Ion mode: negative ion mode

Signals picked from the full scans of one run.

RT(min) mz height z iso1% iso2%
8.32 101.004 6.4e5 - - -
8.34 271.067 1.2e7 - - -
8.34 279.068 1.7e6 - - -
8.34 279.069 1.6e6 - - -
8.34 71.014 1.5e6 - - -
8.37 135.072 5.4e6 - - -
8.39 135.025 5.9e6 - - -
8.39 87.009 2.6e6 - - -
8.41 315.058 6.8e5 1 4 -
8.42 281.052 2.7e7 1 10 2
8.42 309.047 5.0e6 1 10 -
8.42 145.006 1.7e6 - - -
8.44 145.008 2.8e6 - - -
8.47 289.038 6.0e6 1 9 -
8.47 99.009 2.5e6 - - -
8.47 197.808 2.1e6 - - -
8.47 195.811 1.9e6 - - -
8.47 199.805 9.6e5 - - -
8.47 441.035 9.1e5 1 19 -
8.47 158.994 7.5e5 - - -
8.47 305.016 6.2e5 - - -
8.52 145.014 7.7e8 1 6 1
8.52 291.036 2.4e7 1 11 2
8.52 96.970 8.2e6 - - -
8.52 144.007 1.8e6 - - -
8.52 214.997 1.6e6 - - -
8.52 288.041 1.4e6 - - -
8.52 323.044 1.1e6 - - -
8.52 275.041 8.2e5 - - -
8.54 115.004 1.6e7 1 6 -
8.54 180.991 8.6e6 1 5 38
8.54 129.020 6.1e6 - - -
8.54 208.986 2.0e6 - - -
8.54 206.031 7.2e5 - - -
8.57 337.042 4.0e6 - - -
8.57 145.021 3.7e6 - - -
8.57 145.022 1.7e6 - - -
8.57 147.021 7.4e5 - - -
8.59 174.041 4.4e6 - - -
8.59 144.969 3.6e6 1 6 -
8.59 335.044 2.7e6 1 12 -
8.59 145.062 2.4e6 - - -
8.59 318.065 7.7e5 - - -
8.59 334.047 7.4e5 - - -
8.61 98.967 3.2e6 - - -
8.61 161.009 1.9e6 - - -
8.61 135.025 1.2e6 - - -
8.64 135.025 1.4e6 - - -
8.64 226.013 8.3e5 - - -
8.69 163.074 7.5e5 - - -
8.71 136.033 1.0e7 1 1 -
8.71 75.009 2.3e6 - - -
8.71 135.036 1.6e6 - - -
8.71 135.025 1.4e6 - - -
8.71 134.989 1.2e6 - - -
8.74 313.024 2.3e6 1 11 4
8.74 201.052 1.8e6 1 10 -
8.74 130.051 1.3e6 - - -
8.76 308.099 7.6e5 1 18 1
8.78 327.058 1.6e6 - - -
8.78 318.097 7.0e5 - - -
8.79 171.007 8.2e5 - - -
8.79 135.073 6.7e5 - - -
8.81 99.009 1.7e6 - - -
8.81 439.150 7.1e5 1 25 -
8.84 195.051 3.7e6 - - -
8.86 309.064 7.1e6 1 9 -
8.86 308.068 1.9e6 - - -
8.86 175.025 1.2e6 - - -
8.88 165.041 1.7e7 1 6 1
8.88 115.004 2.5e6 - - -
8.88 339.075 2.0e6 1 11 -
8.91 136.034 2.4e6 - - -
8.91 311.062 9.0e5 1 10 3
8.91 71.014 8.6e5 - - -
8.93 664.121 1.1e6 1 23 6
8.93 365.054 6.5e5 1 13 -
8.96 145.021 7.8e5 - - -
8.98 353.054 1.3e6 - - -
8.98 146.018 6.1e6 - - -
8.98 175.025 2.7e6 - - -
8.98 75.009 7.9e5 - - -
9.01 226.997 6.1e6 1 6 32
9.01 94.981 2.7e6 - - -
9.01 99.009 1.9e6 1 6 -
9.01 145.009 6.3e5 - - -
9.06 129.020 7.1e6 - - -
9.06 319.049 6.0e6 1 11 9
9.06 147.030 5.9e6 1 5 -
9.06 318.052 1.4e6 - - -
9.06 346.057 1.3e6 1 12 -
9.06 192.024 9.2e5 - - -
9.06 265.057 8.9e5 - - -
9.08 349.059 2.2e6 1 14 -
9.08 96.970 2.1e6 - - -
9.08 368.056 1.3e6 - - -
9.11 145.062 1.7e7 1 5 -
9.11 375.038 3.2e6 1 15 2
9.11 393.049 1.8e6 1 14 3
9.11 127.052 1.3e6 - - -
9.11 522.089 7.9e5 1 14 5
9.11 175.050 7.9e5 - - -
9.13 365.037 8.2e5 1 9 -
9.13 189.004 9.9e5 - - -
9.13 348.063 7.3e5 - - -
9.13 662.105 6.5e5 1 31 -
9.13 245.031 6.2e5 - - -
9.16 174.962 7.4e6 - - -
9.16 838.143 1.3e6 1 58 -
9.16 124.008 6.9e5 - - -
9.18 174.018 6.9e6 - - -
9.18 374.043 1.3e6 - - -
9.20 175.016 9.6e6 - - -
9.20 175.011 4.0e6 - - -
9.20 175.008 2.7e6 - - -
9.20 175.006 2.6e6 - - -
9.20 359.059 1.0e6 - - -
9.20 359.027 9.7e5 - - -
9.20 211.002 8.2e5 - - -
9.20 117.008 8.1e5 - - -
9.23 85.030 1.7e6 - - -
9.25 351.073 3.5e6 - - -
9.28 174.964 1.6e7 1 7 -
9.28 116.007 2.9e6 - - -
9.30 353.062 4.5e6 1 16 -
9.30 351.042 3.8e6 - - -
9.30 71.014 3.2e6 - - -
9.30 351.036 1.5e6 - - -
9.30 112.988 1.1e6 - - -
9.30 83.014 1.0e6 - - -
9.30 88.012 8.6e5 - - -
9.30 359.027 6.8e5 - - -
9.33 175.025 3.4e9 1 7 1
9.33 86.001 2.3e6 - - -
9.33 131.035 1.6e6 - - -
9.33 73.029 9.1e5 - - -
9.33 389.014 7.3e5 - - -
9.35 115.004 6.1e7 - - -
9.35 87.009 1.7e7 - - -
9.35 114.020 3.7e6 - - -
9.35 131.046 8.7e5 - - -
9.37 113.025 4.2e6 - - -
9.37 178.033 3.4e6 - - -
9.40 175.020 9.8e7 - - -
9.40 175.031 7.2e7 - - -
9.40 71.014 3.6e6 - - -
9.40 373.031 1.1e6 - - -
9.42 351.058 1.4e8 1 14 -
9.42 186.005 2.0e7 1 8 -
9.42 175.087 1.6e7 - - -
9.42 362.038 9.0e6 1 16 -
9.42 127.004 7.7e6 - - -
9.42 375.004 2.0e6 - - -
9.42 154.999 9.3e5 - - -
9.42 88.012 8.9e5 - - -
9.42 234.992 6.8e5 - - -
9.45 253.003 1.7e6 - - -
9.45 393.014 1.1e6 - - -
9.45 549.058 9.0e5 1 54 9
9.45 157.014 6.8e5 - - -
9.47 373.040 6.0e6 - - -
9.47 349.060 2.8e6 - - -
9.47 350.050 8.7e5 - - -
9.50 175.031 6.1e7 - - -
9.50 175.033 2.8e7 - - -
9.50 175.035 1.4e7 - - -
9.50 351.073 3.8e6 - - -
9.50 101.025 2.2e6 - - -
9.50 351.080 1.3e6 - - -
9.50 128.007 7.5e5 - - -
9.50 455.086 7.5e5 - - -
9.52 142.999 6.7e5 - - -
9.52 348.063 6.3e5 - - -
9.54 175.038 4.7e6 - - -
9.54 175.091 1.9e6 - - -
9.57 359.044 3.2e7 1 14 3
9.57 358.047 8.7e6 - - -
9.57 99.009 2.3e6 - - -
9.59 306.077 2.6e7 1 12 5
9.59 129.020 6.8e6 - - -
9.59 351.042 2.0e6 - - -
9.59 111.009 2.0e6 - - -
9.59 482.110 7.1e5 - - -
9.62 174.960 2.6e6 - - -
9.62 359.059 1.4e6 - - -
9.62 117.019 1.2e6 - - -
9.64 128.035 4.7e6 - - -
9.67 175.018 7.8e6 - - -
9.67 305.052 6.9e5 - - -
9.67 214.049 6.8e5 - - -
9.69 534.123 3.1e6 1 22 -
9.69 358.092 6.3e5 1 6 -
9.69 665.178 6.2e5 1 34 16
9.71 175.001 9.1e5 - - -
9.74 146.046 6.9e7 1 6 -
9.74 128.036 8.2e6 - - -
9.74 102.056 1.0e6 - - -
9.76 368.056 2.1e6 1 26 -
9.76 152.060 1.0e6 - - -
9.76 893.229 6.4e5 1 32 -
9.79 135.030 8.6e6 - - -
9.79 96.970 2.8e6 - - -
9.79 182.059 2.4e6 - - -
9.79 319.049 1.4e6 1 13 -
9.79 339.058 6.9e5 - - -
9.81 175.018 2.3e6 - - -
9.81 244.060 1.9e6 - - -
9.81 161.010 9.3e5 - - -
9.84 174.965 1.3e6 - - -
9.86 367.053 1.5e7 - - -
9.86 174.041 6.3e6 - - -
9.89 174.961 6.3e5 - - -
9.91 128.036 2.4e6 - - -
9.91 132.030 1.5e6 1 4 -
9.91 137.041 1.2e6 - - -
9.91 112.988 7.6e5 - - -
9.93 75.009 1.4e6 - - -
9.98 135.030 8.3e6 - - -
9.98 375.039 4.3e6 - - -
9.98 393.049 3.7e6 - - -
9.98 395.065 3.2e6 1 14 4
9.98 391.033 2.6e6 1 14 -
9.98 96.970 1.5e6 - - -
9.98 277.057 1.4e6 1 9 13
9.98 392.053 9.8e5 - - -
9.98 361.023 9.2e5 1 11 -
9.98 394.068 8.3e5 - - -
10.00 347.040 1.2e7 1 10 3
10.01 171.007 2.5e7 1 3 -
10.01 343.021 6.0e6 1 7 4
10.01 87.009 2.5e6 - - -
10.01 145.015 2.2e6 - - -
10.01 75.009 2.1e6 - - -
10.01 175.018 1.1e6 - - -
10.03 164.057 1.4e6 1 6 -
10.05 363.034 2.0e6 1 13 -
10.06 381.045 1.0e6 1 11 -
10.06 390.037 6.5e5 - - -
10.06 376.042 6.5e5 - - -
10.08 145.015 1.8e6 - - -
10.08 175.087 7.1e5 - - -
10.08 218.031 6.6e5 - - -
10.10 377.054 8.0e5 1 17 -
10.11 426.023 4.4e6 1 11 4
10.11 99.009 1.5e6 - - -
10.13 87.009 3.1e6 - - -
10.13 75.009 1.7e6 - - -
10.16 175.025 9.7e7 - - -
10.18 147.030 1.9e7 - - -
10.23 145.015 1.8e6 - - -
10.23 101.025 1.6e6 - - -
10.23 89.025 1.4e6 - - -
10.26 339.058 6.3e5 - - -
10.28 147.030 2.9e7 1 6 1
10.28 129.020 1.7e7 - - -
10.28 385.063 1.0e7 1 13 3
10.28 117.019 5.7e6 1 4 -
10.28 111.009 2.6e6 - - -
10.28 165.041 2.1e6 1 5 -
10.28 85.030 1.3e6 - - -
10.31 409.044 5.5e6 1 15 4
10.31 427.055 5.4e6 1 15 5
10.31 87.009 5.3e6 1 4 -
10.31 606.076 3.8e6 1 19 -
10.31 426.058 1.3e6 - - -
10.31 365.054 9.5e5 1 12 -
10.35 75.009 7.2e5 - - -
10.38 175.025 4.9e7 - - -
10.38 209.031 1.4e7 1 6 2
10.38 135.030 6.2e6 - - -
10.38 401.059 4.9e6 1 15 4
10.38 419.069 3.9e6 1 14 4
10.38 111.009 3.0e6 1 5 -
10.38 383.048 2.8e6 1 13 -
10.38 99.009 2.4e6 1 5 -
10.38 165.041 1.7e6 - - -
10.38 408.048 1.3e6 - - -
10.38 115.004 1.0e6 - - -
10.40 191.020 3.4e7 1 7 1
10.40 130.023 9.1e5 - - -
10.40 83.014 6.2e5 - - -
10.43 94.981 3.1e6 - - -
10.48 145.015 1.8e6 - - -
10.55 163.025 2.6e6 1 5 -
10.55 75.009 1.6e6 - - -
10.55 127.004 6.9e5 - - -
10.68 175.025 5.2e7 - - -
10.68 351.058 1.1e6 1 18 -
10.68 89.025 9.9e5 - - -
10.68 127.004 6.2e5 - - -
10.73 135.030 6.0e6 - - -
10.73 333.060 1.1e6 - - -
10.78 179.057 2.4e7 1 6 1
10.78 365.054 1.5e6 1 13 -
10.78 161.046 1.2e6 1 7 -
10.78 441.070 7.1e5 1 19 5
10.78 321.064 6.2e5 1 13 -
10.80 395.029 9.1e5 1 13 -
10.81 105.019 6.8e6 1 3 -
10.81 361.023 3.4e6 1 12 3
10.81 177.004 2.2e6 1 6 -
10.81 317.033 1.8e6 - - -
10.81 89.025 1.0e6 - - -
10.81 377.018 8.7e5 - - -
10.81 360.027 8.4e5 - - -
10.83 363.002 1.0e6 1 12 -
10.86 133.015 3.4e7 1 4 1
10.86 115.004 2.9e6 1 5 -
10.86 96.970 2.2e6 - - -
10.86 319.012 1.5e6 1 10 2
10.86 309.047 7.6e5 - - -
10.93 380.065 7.3e5 1 18 -
10.95 289.033 6.3e5 1 9 -
10.96 425.039 1.1e6 1 10 4
10.96 407.028 7.6e5 1 14 -
10.98 393.013 4.0e6 1 13 4
10.98 349.023 1.8e6 1 13 3
10.98 392.017 9.6e5 - - -
10.98 75.009 1.0e6 - - -
11.03 527.958 3.9e6 1 21 16
11.06 426.021 1.3e6 1 12 4
11.08 117.019 1.5e6 - - -
11.08 99.009 9.1e5 - - -
11.08 134.987 6.3e5 - - -
11.11 505.989 1.8e7 1 11 3
11.11 263.476 3.5e6 2 23 -
11.11 135.024 2.1e6 - - -
11.11 135.022 7.8e5 - - -
11.11 423.047 6.3e5 - - -
11.13 735.984 2.3e6 1 30 19
11.13 75.009 2.2e6 - - -
11.13 647.008 2.1e6 1 22 10
11.13 89.025 1.6e6 - - -
11.13 423.053 1.0e6 - - -
11.16 135.030 3.3e8 1 5 1
11.16 415.038 4.9e6 1 16 5
11.16 565.050 2.1e6 1 22 -
11.16 88.988 1.1e6 - - -
11.18 207.015 9.3e7 1 7 -
11.18 117.019 2.0e6 - - -
11.20 423.023 1.7e8 1 13 4
11.20 422.028 4.2e7 - - -
11.20 456.994 4.2e6 1 16 -
11.20 438.983 2.5e6 - - -
11.20 134.989 1.7e6 - - -
11.20 534.970 1.3e6 1 17 -
11.20 279.053 7.2e5 - - -
11.20 307.048 6.2e5 - - -
11.23 132.030 8.6e5 - - -
11.25 332.063 1.9e6 1 15 4
11.25 135.035 1.9e6 - - -
11.25 135.074 8.2e5 - - -
11.28 89.025 1.5e6 - - -
11.28 135.034 1.2e6 - - -
11.28 134.990 7.5e5 - - -
11.32 379.033 1.6e6 1 14 5
11.33 363.038 1.0e6 1 12 -
11.33 133.034 6.6e5 - - -
11.40 96.970 8.6e5 - - -
11.43 175.036 2.3e7 1 5 1
11.43 132.031 2.3e7 1 4 -
11.43 134.988 8.5e5 - - -
11.48 99.009 7.6e5 - - -
11.50 75.009 1.2e6 - - -
11.50 135.025 1.1e6 - - -
11.52 303.084 7.4e5 1 17 -
11.52 134.989 6.6e5 - - -
11.55 351.039 1.2e6 - - -
11.57 118.999 2.3e6 - - -
11.57 135.036 7.7e5 - - -
11.57 135.072 6.5e5 - - -
11.59 437.020 1.8e6 - - -
11.60 335.007 1.3e6 1 12 4
11.70 75.009 8.7e5 - - -
11.70 228.997 6.6e5 1 9 -
11.78 94.981 2.6e6 - - -
11.80 391.033 6.2e5 1 13 -
11.83 89.025 9.0e5 - - -
11.85 425.039 2.6e6 1 13 3
11.85 88.988 2.4e6 - - -
11.85 117.019 8.2e5 - - -
11.85 101.025 6.7e5 - - -
11.90 165.041 6.1e6 1 6 1
11.90 209.031 4.3e6 1 7 2
11.93 89.025 8.9e5 - - -
11.95 313.005 9.5e5 1 6 3
11.98 611.149 5.9e6 1 25 10
11.98 617.156 1.3e6 1 19 8
11.98 305.069 1.3e6 2 23 -
12.00 220.940 1.6e6 - - -
12.06 88.988 1.8e7 1 2 1
12.06 210.973 8.5e5 - - -
12.06 288.950 7.2e5 - - -
12.11 175.025 1.2e7 - - -
12.11 99.009 8.2e5 - - -
12.11 117.019 7.2e5 1 7 -
12.11 265.021 7.0e5 1 9 -
12.20 504.930 7.4e5 - - -
12.21 482.962 2.6e6 1 10 3
12.24 96.960 7.6e5 - - -
